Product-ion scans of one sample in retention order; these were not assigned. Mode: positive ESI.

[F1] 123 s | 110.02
56.9656 9
67.0548 2
72.9377 2
77.9992 2
79.0184 11
81.0702 1
86.0070 4
87.0045 100
88.0047 13
88.0235 10
96.0097 22
97.0099 8

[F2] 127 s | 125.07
56.9655 6
79.0185 4
79.0547 3
81.0147 3
81.0703 7
83.0608 3
84.0450 3
84.9601 100
88.0236 4
95.0496 4
96.0685 3
102.9705 14
120.9807 3
125.0709 40

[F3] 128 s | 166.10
84.9601 100
102.9705 20
116.9661 4
120.9808 6
124.0869 18
125.0712 2
125.9861 6
126.9719 2
139.9819 4
141.9785 6
142.9664 3
142.9788 2
143.9965 9
166.0972 9

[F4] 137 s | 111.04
55.0551 3
56.9655 23
67.0549 4
69.0704 3
77.9991 4
79.0183 26
86.0069 3
87.0044 100
88.0046 7
88.0235 31
89.0021 3
96.0096 21
97.0098 8
98.0075 4

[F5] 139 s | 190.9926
87.0445 4
100.0246 10
105.0034 5
110.0087 5
116.9662 23
118.0349 9
128.0192 100
139.9819 40
140.9817 4
146.0295 50
151.0349 4
154.9688 5
167.9767 49
168.9774 5

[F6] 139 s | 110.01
56.9655 20
70.0132 3
77.9992 4
79.0183 31
86.0068 5
87.0045 100
88.0046 9
88.0235 30
96.0096 17
97.0098 9
97.0287 3
100.0247 3
100.0503 4
105.0035 4

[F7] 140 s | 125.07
56.9655 5
81.0703 3
82.0142 6
84.9602 100
88.0235 3
100.0246 23
100.0503 5
101.0254 8
102.0222 10
102.9705 13
118.0350 13
119.0359 4
120.0324 6
125.0710 28

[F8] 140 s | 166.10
82.0143 3
84.9601 100
100.0246 12
101.0254 4
102.0221 5
102.9705 13
118.0350 6
124.0869 15
125.9862 6
141.9785 4
143.9965 6
145.0091 10
163.0196 7
166.0971 7

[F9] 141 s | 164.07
80.9455 8
82.0142 10
84.9602 7
100.0246 66
101.0253 9
116.9663 25
118.0350 44
119.0359 7
123.0401 4
124.0870 7
139.9819 100
140.9818 10
141.9784 12
145.0092 8

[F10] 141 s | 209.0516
84.9601 47
87.0444 7
102.9705 18
120.9809 18
121.9933 4
138.9912 5
140.0038 7
143.9966 15
145.0091 75
146.0102 11
163.0197 100
164.0207 16
165.0168 5
168.0764 10

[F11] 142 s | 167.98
84.9601 100
100.0246 4
102.9705 12
110.0088 9
124.0869 11
125.9862 6
128.0192 60
139.9819 4
143.9965 5
145.0091 17
146.0295 19
163.0196 14
166.0970 5
167.9767 9

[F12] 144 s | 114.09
56.9655 3
62.0243 4
67.0549 3
69.0705 13
71.0297 100
72.0284 12
72.9377 14
73.0474 13
80.0348 22
81.0336 3
90.9481 6
91.0578 38
97.0651 4
114.0914 24

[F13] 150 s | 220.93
82.9455 3
90.9770 100
117.0424 14
122.0574 2
124.9372 1
133.0371 28
134.0404 2
146.0685 10
160.0842 10
161.0922 7
176.0790 2
176.1154 6
219.0826 2
219.1739 3

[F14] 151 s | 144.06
55.0550 3
69.0704 3
71.0497 2
83.0861 3
84.9602 100
85.0288 3
97.1014 3
100.0762 3
100.1124 19
102.9705 15
120.9809 3
121.9662 5
124.9373 3
144.0629 52

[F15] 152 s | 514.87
90.9771 100
106.9508 30
107.9670 53
158.9638 78
174.9377 8
175.9540 10
226.9512 16
242.9239 2
243.9416 3

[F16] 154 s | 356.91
90.9770 100
91.0577 70
107.9671 13
162.0759 9
220.9339 87
221.9373 4
285.0081 11
286.0090 4
288.9208 4
303.0200 4
324.9853 4
329.8369 8
342.9968 12
347.8498 16

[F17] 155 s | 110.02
55.0550 2
56.9655 19
67.0549 4
69.0705 2
70.0131 3
77.9992 6
79.0183 33
83.0496 2
86.0068 5
87.0045 100
88.0046 7
88.0235 24
96.0096 11
97.0098 6

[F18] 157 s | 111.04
55.0550 3
56.9655 25
67.0548 4
77.9991 3
79.0184 34
86.0068 3
87.0045 100
88.0045 7
88.0236 39
89.0025 3
96.0096 16
97.0099 9
97.0287 4
98.0075 4

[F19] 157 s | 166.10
84.9601 100
102.9705 18
116.9662 3
120.9809 6
124.0869 21
125.0709 2
125.9862 6
139.9819 3
140.9820 1
141.9785 5
142.9664 2
143.9965 8
144.9609 2
166.0971 10

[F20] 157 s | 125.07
56.9655 6
79.0183 4
79.0548 3
81.0703 4
83.0609 3
84.0449 3
84.9602 100
88.0237 4
95.0495 4
96.0687 2
102.9705 16
120.9809 4
123.0442 2
125.0710 42

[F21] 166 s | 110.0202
56.9655 22
67.0550 2
69.0706 1
70.0132 4
72.9376 2
77.9992 7
79.0183 37
86.0069 6
87.0044 100
88.0047 7
88.0235 29
96.0096 13
97.0097 5
97.0285 2

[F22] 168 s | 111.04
56.9656 25
69.0706 2
70.0134 4
77.9991 3
79.0184 34
86.0067 3
87.0045 100
88.0045 6
88.0236 43
89.0024 2
96.0097 23
97.0099 9
97.0288 4
98.0079 3

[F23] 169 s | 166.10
84.9602 100
102.9705 17
116.9664 3
120.9808 5
124.0869 25
125.0710 2
125.9862 7
139.9818 4
141.9783 5
142.9665 2
143.9966 8
144.9610 2
164.0565 2
166.0972 12

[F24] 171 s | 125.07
56.9655 7
79.0183 7
79.0548 3
81.0148 5
81.0703 5
84.9601 100
88.0236 5
90.0199 3
95.0495 5
96.0685 3
102.9705 16
108.0446 4
120.9810 5
125.0709 48

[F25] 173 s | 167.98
84.9602 100
102.9705 18
107.0857 3
116.9662 5
120.9809 5
124.0870 14
125.9862 6
128.9507 3
139.9820 6
143.9965 8
144.9604 3
146.9612 3
166.0973 6
167.9768 12

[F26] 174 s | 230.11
60.0814 37
127.0324 100
128.0363 5
129.0281 2
129.0545 3
147.0648 4
166.0721 3
171.0221 2
181.9503 2
182.0669 2
186.1056 75
187.1088 8
199.0696 3
230.1140 5

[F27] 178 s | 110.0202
55.0550 2
56.9655 23
67.0549 4
70.0132 3
72.9379 2
77.9992 5
79.0183 31
86.0069 3
87.0044 100
88.0044 5
88.0235 37
96.0096 18
97.0100 6
97.0288 4

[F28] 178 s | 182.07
72.9376 13
97.9691 5
98.9843 7
101.9501 11
113.9638 100
127.0154 6
131.9741 49
139.9815 10
141.9583 32
153.1384 8
154.0720 25
155.0797 11
159.9687 45
182.0671 11

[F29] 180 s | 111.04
55.0550 3
56.9655 24
67.0548 3
70.0131 5
77.9992 6
79.0183 38
86.0069 3
87.0044 100
88.0046 7
88.0235 32
89.0023 3
96.0096 14
97.0097 5
98.0075 3

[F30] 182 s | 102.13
56.9655 8
58.0295 4
58.0658 1
59.0611 3
60.0451 3
69.0341 3
74.0970 3
79.0183 4
88.0235 4
100.0760 100
102.1279 29

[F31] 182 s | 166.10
84.9601 100
102.9705 14
116.9662 2
120.9809 3
124.0869 27
125.0707 2
125.0903 2
125.9861 6
139.9819 3
141.9783 3
142.9662 2
143.9965 8
164.0563 2
166.0968 13

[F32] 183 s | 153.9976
67.0548 4
72.9377 9
81.0703 4
90.9481 4
109.1014 5
113.9638 20
116.9663 13
128.9865 4
129.9858 8
130.9818 100
131.9534 4
131.9740 15
131.9824 6
153.9975 15

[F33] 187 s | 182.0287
72.9377 17
84.9601 89
101.9501 98
113.9638 100
116.9658 19
119.9604 48
130.9816 19
131.9740 40
137.9706 22
141.9581 14
159.0128 84
159.9687 15
160.0127 14
161.0087 15

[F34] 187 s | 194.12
58.0658 9
107.9667 9
116.9662 15
130.9817 8
135.0438 20
141.9700 8
144.9972 42
149.0119 8
154.9809 7
170.9728 25
170.9963 16
171.9958 15
172.9919 100
194.1171 88

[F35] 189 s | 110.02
56.9655 25
67.0548 2
69.0706 2
70.0130 4
72.9376 2
77.9991 3
79.0183 35
86.0068 4
87.0045 100
88.0047 5
88.0235 37
96.0096 24
97.0098 9
97.0288 3

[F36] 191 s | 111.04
56.9655 22
67.0548 2
70.0133 3
77.9993 3
79.0183 35
86.0067 2
87.0044 100
88.0046 6
88.0235 34
89.0024 3
96.0096 19
97.0098 7
97.0287 2
98.0076 4

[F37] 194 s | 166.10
84.9601 100
102.9705 14
120.9806 3
124.0869 40
125.0710 4
125.0904 2
125.9862 6
130.9817 6
142.9667 2
143.0020 8
143.9989 7
144.9972 36
164.0560 2
166.0971 20

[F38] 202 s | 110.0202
55.0550 2
56.9655 15
67.0549 4
69.0705 2
70.0131 3
77.9991 6
79.0183 27
83.0498 2
86.0068 6
87.0044 100
88.0045 5
88.0235 22
96.0096 14
97.0098 5

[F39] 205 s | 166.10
84.9601 100
102.9705 18
116.9662 2
120.9809 6
124.0869 38
125.0709 4
125.0900 2
125.9863 6
139.9820 2
141.9786 3
142.9666 2
143.9963 8
144.9973 9
166.0972 18

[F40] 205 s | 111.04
56.9655 19
67.0548 2
69.0705 2
70.0131 3
77.9992 6
79.0183 33
86.0069 3
87.0044 100
88.0046 5
88.0235 23
89.0023 2
96.0096 12
97.0099 4
98.0074 2

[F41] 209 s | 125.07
56.9655 8
79.0184 6
81.0148 5
81.0704 5
83.0608 3
84.0450 3
84.9601 100
88.0235 5
90.0200 4
95.0495 5
96.0685 3
102.9705 17
120.9810 4
125.0709 59

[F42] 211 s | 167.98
84.9602 100
102.9705 20
107.0858 4
116.9662 7
120.9808 6
124.0869 18
125.9864 5
128.9507 3
139.9819 5
143.9966 7
144.9974 4
146.9611 4
166.0971 8
167.9768 13

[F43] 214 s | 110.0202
56.9655 20
67.0548 2
70.0131 3
72.9377 2
77.9992 4
79.0184 29
83.0496 1
86.0068 5
87.0044 100
88.0045 4
88.0235 28
96.0096 18
97.0097 4
97.0286 3

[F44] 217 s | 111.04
55.0550 3
56.9655 24
70.0133 3
77.9989 4
79.0184 38
86.0069 3
87.0045 100
88.0048 7
88.0236 39
89.0025 2
96.0096 21
97.0098 8
97.0288 4
98.0076 3

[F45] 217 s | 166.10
84.9601 100
102.9705 20
116.9662 4
120.9808 6
124.0869 22
125.0708 2
125.9862 6
139.1229 2
139.9819 4
141.9783 4
142.9662 2
143.9965 8
162.0068 1
166.0971 11

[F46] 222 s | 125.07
56.9656 7
79.0184 7
81.0149 5
81.0704 5
84.0449 3
84.9601 100
88.0236 6
90.0200 3
95.0493 4
96.0685 4
102.9705 18
120.9809 7
123.0442 3
125.0710 56

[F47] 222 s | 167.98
84.9601 100
102.9705 17
107.0856 3
116.9663 7
120.9808 5
124.0869 17
125.9861 6
128.9505 3
139.9818 6
143.9964 7
144.9603 4
146.9613 3
166.0971 7
167.9767 15

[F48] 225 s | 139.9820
56.9655 19
80.9455 17
81.0703 4
95.0859 7
98.9559 7
98.9844 11
100.0761 5
113.9638 5
114.9711 5
115.9701 9
116.9662 100
117.9661 9
137.9867 3
139.9819 74

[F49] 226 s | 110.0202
56.9655 21
67.0549 1
70.0131 6
72.9378 1
77.9993 8
79.0184 37
86.0067 5
87.0044 100
88.0046 6
88.0235 28
96.0096 13
97.0097 4
97.0286 2

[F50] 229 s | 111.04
56.9655 19
67.0549 2
70.0131 4
72.9377 2
77.9990 4
79.0183 30
86.0070 3
87.0044 100
88.0044 4
88.0236 29
96.0096 20
97.0098 5
97.0288 3
98.0075 2

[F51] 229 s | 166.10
84.9601 100
102.9705 17
116.9661 3
120.9809 5
124.0869 24
125.0708 2
125.9862 6
139.1226 2
139.9818 4
141.9785 5
142.9664 2
143.9965 8
144.9606 2
166.0972 11

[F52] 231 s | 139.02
56.9655 18
80.9455 13
81.0703 4
83.0497 2
93.0702 3
95.0860 3
98.9557 6
98.9845 9
112.0394 3
114.9710 9
115.9702 8
116.9662 100
117.9660 2
121.0285 3

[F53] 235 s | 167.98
84.9601 100
102.9705 18
107.0858 3
116.9663 7
120.9810 6
124.0869 15
125.9864 5
128.9508 4
139.9819 7
143.9965 7
144.9606 3
146.9612 4
166.0971 5
167.9768 14

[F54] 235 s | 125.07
56.9655 8
79.0185 5
79.0548 3
81.0147 3
81.0704 4
84.9601 100
88.0236 4
90.0200 3
95.0495 5
96.0685 3
102.9705 16
120.9808 5
123.0443 2
125.0710 46

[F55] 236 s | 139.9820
56.9655 17
80.9455 18
81.0703 3
95.0859 7
97.0652 3
98.9558 7
98.9844 10
100.0761 4
113.9637 4
114.9711 5
115.9700 8
116.9662 100
117.9660 6
139.9819 75

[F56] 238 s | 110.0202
56.9655 19
67.0549 2
70.0132 2
72.9377 2
77.9992 4
79.0183 32
86.0068 5
87.0044 100
88.0045 5
88.0235 32
95.0119 2
96.0096 20
97.0098 6
97.0287 3

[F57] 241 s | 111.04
56.9655 23
70.0132 3
72.9377 2
77.9988 3
79.0184 35
86.0066 3
87.0044 100
88.0043 5
88.0236 32
89.0024 3
96.0097 20
97.0099 7
97.0286 2
98.0076 3

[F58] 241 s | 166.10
84.9601 100
102.9705 16
116.9662 4
120.9808 4
124.0869 23
125.0709 2
125.0905 1
125.9862 6
139.9819 4
141.9785 4
142.9664 2
142.9786 2
143.9965 8
166.0971 11

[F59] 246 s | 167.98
84.9601 100
102.9705 16
107.0855 3
116.9662 7
120.9809 5
124.0869 16
125.9862 6
126.9718 3
128.9505 3
139.9818 6
143.9965 7
144.9604 3
166.0970 5
167.9766 15

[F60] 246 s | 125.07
56.9655 9
79.0183 8
79.0545 3
81.0147 5
81.0704 4
84.0449 3
84.9601 100
88.0236 6
90.0200 6
95.0496 4
96.0685 4
102.9705 17
120.9808 4
125.0709 51

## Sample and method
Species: Nostoc punctiforme
MS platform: Q Exactive
Study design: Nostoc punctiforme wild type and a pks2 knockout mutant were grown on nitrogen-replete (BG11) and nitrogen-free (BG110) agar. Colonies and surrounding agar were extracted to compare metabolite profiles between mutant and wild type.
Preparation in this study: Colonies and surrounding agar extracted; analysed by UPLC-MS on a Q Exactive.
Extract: colony and surrounding agar
Strain: ATCC 29133 (PCC 73102)
Medium: BG11 agar (with nitrogen)
Genotype: pks2 knockout
Data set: Nostoc punctiforme ATCC 29133
